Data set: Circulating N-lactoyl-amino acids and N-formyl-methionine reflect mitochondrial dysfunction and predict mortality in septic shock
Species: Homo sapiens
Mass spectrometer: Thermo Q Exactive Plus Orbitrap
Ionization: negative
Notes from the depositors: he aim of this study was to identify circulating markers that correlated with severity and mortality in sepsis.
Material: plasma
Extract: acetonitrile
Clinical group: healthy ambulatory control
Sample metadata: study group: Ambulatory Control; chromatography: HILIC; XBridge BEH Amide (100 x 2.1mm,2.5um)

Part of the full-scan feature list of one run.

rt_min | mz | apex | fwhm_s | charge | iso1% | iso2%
1.61 | 509.385 | 9.4e4 | 6 | - | - | -
1.61 | 341.270 | 8.7e4 | 6 | - | - | -
1.61 | 195.103 | 8.5e4 | 6 | - | - | -
1.61 | 229.181 | 8.2e4 | 11 | - | - | -
1.61 | 355.286 | 7.4e4 | 7 | - | - | -
1.61 | 169.087 | 7.1e4 | 12 | - | - | -
1.61 | 179.071 | 6.6e4 | 6 | - | - | -
1.61 | 487.328 | 6.5e4 | 7 | - | - | -
1.61 | 335.223 | 5.2e4 | 8 | - | - | -
1.61 | 123.045 | 5.1e4 | 13 | - | - | -
1.61 | 158.939 | 4.7e4 | 17 | - | - | -
1.63 | 759.566 | 5.7e5 | 6 | 1 | 45 | -
1.63 | 761.581 | 5.0e5 | 7 | 1 | 45 | 14
1.63 | 151.051 | 3.5e5 | 6 | - | - | -
1.63 | 202.051 | 3.4e5 | 5 | - | - | -
1.63 | 861.550 | 3.3e5 | 5 | 1 | 57 | -
1.63 | 538.352 | 3.2e5 | 5 | 1 | 34 | -
1.63 | 733.550 | 2.3e5 | 6 | - | - | -
1.63 | 883.534 | 2.1e5 | 5 | - | - | -
1.63 | 173.118 | 1.9e5 | 7 | - | - | -
1.63 | 483.273 | 1.6e5 | 5 | - | - | -
1.63 | 439.374 | 1.5e5 | 4 | - | - | -
1.63 | 859.533 | 1.5e5 | 5 | - | - | -
1.63 | 464.315 | 1.4e5 | 5 | - | - | -
1.63 | 389.270 | 1.3e5 | 11 | - | - | -
1.63 | 205.051 | 1.3e5 | 8 | - | - | -
1.63 | 234.077 | 1.3e5 | 5 | - | - | -
1.63 | 787.597 | 1.2e5 | 6 | - | - | -
1.63 | 207.066 | 8.0e4 | 7 | - | - | -
1.63 | 329.234 | 7.9e4 | 7 | - | - | -
1.63 | 189.056 | 7.4e4 | 6 | - | - | -
1.63 | 608.394 | 7.1e4 | 5 | - | - | -
1.63 | 219.078 | 6.9e4 | 7 | - | - | -
1.63 | 744.566 | 6.3e4 | 7 | - | - | -
1.65 | 626.346 | 3.2e5 | 6 | 1 | 33 | -
1.65 | 85.030 | 2.2e5 | 18 | - | - | -
1.65 | 584.357 | 2.1e5 | 5 | - | - | -
1.65 | 263.129 | 1.9e5 | 5 | - | - | -
1.65 | 222.114 | 1.6e5 | 5 | - | - | -
1.65 | 161.024 | 1.3e5 | 15 | - | - | -
1.65 | 423.239 | 5.4e4 | 8 | - | - | -
1.67 | 604.363 | 4.9e5 | 6 | 1 | 35 | -
1.67 | 585.331 | 3.1e5 | 6 | 1 | 49 | -
1.67 | 508.340 | 2.0e5 | 5 | - | - | -
1.67 | 652.420 | 1.6e5 | 5 | 1 | 51 | -
1.67 | 585.354 | 1.4e5 | 8 | - | - | -
1.67 | 587.346 | 1.0e5 | 5 | - | - | -
1.67 | 178.051 | 9.9e4 | 6 | - | - | -
1.67 | 628.362 | 9.5e4 | 6 | - | - | -
1.67 | 247.083 | 6.9e4 | 11 | - | - | -
1.67 | 134.061 | 5.4e4 | 7 | - | - | -
1.67 | 223.098 | 5.4e4 | 13 | - | - | -
1.67 | 211.098 | 5.0e4 | 6 | - | - | -
1.69 | 254.623 | 7.8e5 | 6 | 2 | 35 | -
1.69 | 568.362 | 7.8e5 | 6 | 1 | 30 | 7
1.69 | 624.388 | 4.3e5 | 7 | 1 | 31 | -
1.69 | 129.092 | 4.1e5 | 17 | - | - | -
1.69 | 129.051 | 4.0e5 | 11 | - | - | -
1.69 | 504.308 | 3.4e5 | 6 | 1 | 29 | -
1.69 | 410.108 | 2.3e5 | 6 | - | - | -
1.69 | 113.036 | 2.1e5 | 13 | - | - | -
1.69 | 329.191 | 2.1e5 | 4 | - | - | -
1.69 | 648.389 | 2.0e5 | 7 | 1 | 36 | -
1.69 | 564.331 | 1.7e5 | 5 | - | - | -
1.69 | 506.325 | 1.6e5 | 5 | - | - | -
1.69 | 600.331 | 1.5e5 | 6 | - | - | -
1.69 | 526.294 | 1.4e5 | 5 | 1 | 47 | -
1.69 | 436.284 | 1.3e5 | 5 | - | - | -
1.69 | 551.348 | 1.1e5 | 4 | - | - | -
1.69 | 650.405 | 1.1e5 | 5 | - | - | -
1.69 | 381.156 | 1.1e5 | 5 | - | - | -
1.69 | 110.958 | 9.9e4 | 11 | - | - | -
1.69 | 528.309 | 9.6e4 | 5 | - | - | -
1.69 | 392.187 | 9.5e4 | 5 | - | - | -
1.69 | 435.251 | 8.6e4 | 5 | - | - | -
1.69 | 211.170 | 7.8e4 | 7 | - | - | -
1.69 | 78.959 | 7.5e4 | 6 | - | - | -
1.69 | 110.976 | 6.3e4 | 11 | - | - | -
1.69 | 95.014 | 4.0e4 | 17 | - | - | -
1.71 | 556.326 | 6.5e5 | 7 | - | - | -
1.71 | 540.331 | 6.5e5 | 6 | 1 | 35 | -
1.71 | 576.331 | 1.6e5 | 6 | - | - | -
1.71 | 566.347 | 1.5e5 | 7 | - | - | -
1.71 | 520.162 | 1.5e5 | 6 | - | - | -
1.71 | 409.236 | 1.3e5 | 6 | - | - | -
1.71 | 502.296 | 1.2e5 | 6 | - | - | -
1.71 | 583.339 | 1.2e5 | 7 | - | - | -
1.71 | 566.384 | 1.0e5 | 8 | - | - | -
1.71 | 530.301 | 9.2e4 | 7 | - | - | -
1.71 | 328.162 | 7.6e4 | 5 | - | - | -
1.71 | 503.298 | 7.3e4 | 4 | - | - | -
1.71 | 129.073 | 5.7e4 | 12 | - | - | -
1.71 | 523.315 | 4.6e4 | 5 | - | - | -
1.71 | 77.015 | 3.6e4 | 9 | - | - | -
1.73 | 557.321 | 5.9e5 | 7 | 1 | 32 | -
1.73 | 255.631 | 5.0e5 | 6 | 2 | 38 | -
1.73 | 581.321 | 2.6e5 | 7 | 1 | 23 | -
1.73 | 540.365 | 1.8e5 | 6 | - | - | -
1.73 | 535.315 | 1.5e5 | 6 | - | - | -
1.73 | 129.103 | 1.1e5 | 13 | - | - | -
1.73 | 636.350 | 6.3e4 | 5 | - | - | -
1.73 | 161.914 | 6.0e4 | 10 | - | - | -
1.73 | 433.236 | 5.5e4 | 5 | - | - | -
1.73 | 128.072 | 4.7e4 | 23 | - | - | -
1.75 | 452.279 | 5.7e5 | 6 | 1 | 24 | -
1.75 | 177.040 | 3.6e5 | 12 | - | - | -
1.75 | 122.025 | 8.1e4 | 66 | - | - | -
1.75 | 498.263 | 6.7e4 | 6 | - | - | -
1.75 | 474.262 | 3.6e4 | 5 | - | - | -
1.77 | 526.315 | 4.4e5 | 7 | 1 | 28 | -
1.77 | 509.302 | 5.5e4 | 5 | - | - | -
1.77 | 162.940 | 5.5e4 | 7 | - | - | -
1.77 | 122.036 | 4.4e4 | 18 | - | - | -
1.77 | 267.091 | 3.7e4 | 88 | - | - | -
1.79 | 129.052 | 2.9e5 | 7 | - | - | -
1.79 | 819.552 | 6.4e4 | 13 | 1 | 40 | -
1.79 | 450.262 | 5.6e4 | 10 | - | - | -
1.79 | 227.033 | 3.0e4 | 5 | - | - | -
1.81 | 211.059 | 2.4e5 | 17 | - | - | -
1.81 | 153.019 | 1.4e5 | 18 | - | - | -
1.81 | 191.056 | 1.2e5 | 11 | - | - | -
1.81 | 214.033 | 5.9e4 | 7 | - | - | -
1.81 | 281.101 | 4.4e4 | 7 | - | - | -
1.81 | 887.559 | 3.6e4 | 5 | - | - | -
1.83 | 129.031 | 3.6e5 | 10 | - | - | -
1.83 | 498.290 | 3.5e5 | 8 | - | - | -
1.83 | 95.025 | 3.5e5 | 16 | - | - | -
1.83 | 216.034 | 2.9e5 | 12 | 1 | 8 | -
1.83 | 394.056 | 2.8e5 | 8 | 1 | 15 | -
1.83 | 180.055 | 1.9e5 | 11 | - | - | -
1.83 | 129.008 | 1.6e5 | 14 | - | - | -
1.83 | 209.082 | 1.3e5 | 17 | - | - | -
1.83 | 216.078 | 1.0e5 | 14 | - | - | -
1.83 | 169.018 | 8.1e4 | 14 | - | - | -
1.83 | 458.003 | 6.6e4 | 6 | - | - | -
1.83 | 460.000 | 5.8e4 | 12 | - | - | -
1.83 | 861.550 | 5.1e4 | 5 | - | - | -
1.83 | 734.554 | 4.4e4 | 8 | - | - | -
1.83 | 166.015 | 4.1e4 | 19 | - | - | -
1.83 | 156.103 | 3.5e4 | 16 | - | - | -
1.83 | 747.567 | 3.5e4 | 5 | - | - | -
1.83 | 263.023 | 3.4e4 | 10 | - | - | -
1.83 | 249.113 | 3.4e4 | 14 | - | - | -
1.83 | 398.124 | 3.4e4 | 7 | - | - | -
1.83 | 246.098 | 3.2e4 | 7 | - | - | -
1.83 | 130.095 | 3.2e4 | 15 | - | - | -
1.83 | 871.689 | 3.0e4 | 6 | - | - | -
1.83 | 170.046 | 2.8e4 | 8 | - | - | -
1.85 | 114.020 | 5.8e5 | 12 | 1 | 5 | -
1.85 | 134.895 | 4.8e5 | 8 | - | - | -
1.85 | 117.030 | 2.3e5 | 12 | - | - | -
1.85 | 164.035 | 2.2e5 | 13 | - | - | -
1.85 | 171.103 | 1.6e5 | 34 | - | - | -
1.85 | 136.892 | 1.3e5 | 11 | - | - | -
1.85 | 274.080 | 8.9e4 | 10 | - | - | -
1.85 | 172.088 | 8.1e4 | 14 | - | - | -
1.85 | 132.868 | 5.8e4 | 17 | - | - | -
1.85 | 135.895 | 5.5e4 | 15 | - | - | -
1.85 | 101.981 | 4.8e4 | 7 | - | - | -
1.85 | 268.997 | 4.7e4 | 10 | - | - | -
1.85 | 154.051 | 4.0e4 | 17 | - | - | -
1.85 | 233.155 | 3.9e4 | 56 | - | - | -
1.85 | 156.001 | 3.7e4 | 28 | - | - | -
1.85 | 439.374 | 3.1e4 | 5 | - | - | -
1.87 | 331.061 | 1.2e5 | 11 | - | - | -
1.87 | 115.035 | 5.6e4 | 12 | - | - | -
1.87 | 197.118 | 4.8e4 | 22 | - | - | -
1.87 | 369.034 | 3.5e4 | 6 | - | - | -
1.89 | 283.109 | 3.8e5 | 12 | - | - | -
1.89 | 130.066 | 1.7e5 | 13 | - | - | -
1.89 | 367.037 | 7.7e4 | 8 | - | - | -
1.89 | 133.992 | 7.6e4 | 12 | - | - | -
1.89 | 177.056 | 7.6e4 | 20 | - | - | -
1.89 | 113.097 | 6.1e4 | 17 | - | - | -
1.89 | 175.043 | 5.8e4 | 16 | - | - | -
1.89 | 202.996 | 5.7e4 | 13 | - | - | -
1.89 | 213.044 | 4.4e4 | 8 | - | - | -
1.89 | 187.098 | 3.9e4 | 17 | - | - | -
1.89 | 96.960 | 3.4e4 | 13 | - | - | -
1.89 | 131.995 | 3.1e4 | 11 | - | - | -
1.89 | 162.056 | 2.9e4 | 22 | - | - | -
1.91 | 329.191 | 1.0e5 | 12 | - | - | -
1.91 | 94.995 | 9.4e4 | 13 | - | - | -
1.91 | 175.985 | 9.2e4 | 13 | - | - | -
1.91 | 538.352 | 5.8e4 | 12 | - | - | -
1.91 | 133.051 | 4.2e4 | 10 | - | - | -
1.91 | 570.342 | 4.2e4 | 11 | - | - | -
1.91 | 199.018 | 4.0e4 | 10 | - | - | -
1.91 | 168.981 | 3.9e4 | 8 | - | - | -
1.91 | 164.986 | 3.7e4 | 18 | - | - | -
1.91 | 220.976 | 3.4e4 | 22 | - | - | -
1.91 | 134.865 | 3.4e4 | 17 | - | - | -
1.93 | 188.072 | 6.3e5 | 19 | 1 | 11 | -
1.93 | 183.066 | 8.5e4 | 19 | - | - | -
1.93 | 193.051 | 7.5e4 | 18 | - | - | -
1.93 | 213.017 | 4.9e4 | 10 | - | - | -
1.93 | 464.314 | 3.5e4 | 11 | - | - | -
1.93 | 88.049 | 3.1e4 | 12 | - | - | -
1.93 | 197.093 | 3.0e4 | 13 | - | - | -
1.93 | 257.176 | 2.8e4 | 13 | - | - | -
